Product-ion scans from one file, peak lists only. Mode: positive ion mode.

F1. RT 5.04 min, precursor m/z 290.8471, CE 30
122.925/100 206.886/13

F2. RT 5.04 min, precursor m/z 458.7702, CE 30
122.925/100 206.886/50 290.847/16

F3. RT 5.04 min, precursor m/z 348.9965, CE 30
265.035/100 193.998/5

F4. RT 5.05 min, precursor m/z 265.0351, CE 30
265.035/100 209.202/2 94.930/1 151.135/1

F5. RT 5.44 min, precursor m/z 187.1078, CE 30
70.066/100 187.108/15

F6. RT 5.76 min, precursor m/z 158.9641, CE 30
90.977/100

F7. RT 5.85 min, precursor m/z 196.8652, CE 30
80.948/100

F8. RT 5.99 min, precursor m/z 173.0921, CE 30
70.066/100 173.092/15

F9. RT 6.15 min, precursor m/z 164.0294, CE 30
120.003/100 62.982/77 164.029/51

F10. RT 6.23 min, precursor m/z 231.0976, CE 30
70.066/100 231.097/19

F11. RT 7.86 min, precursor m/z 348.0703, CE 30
136.062/100 348.070/17 97.029/5
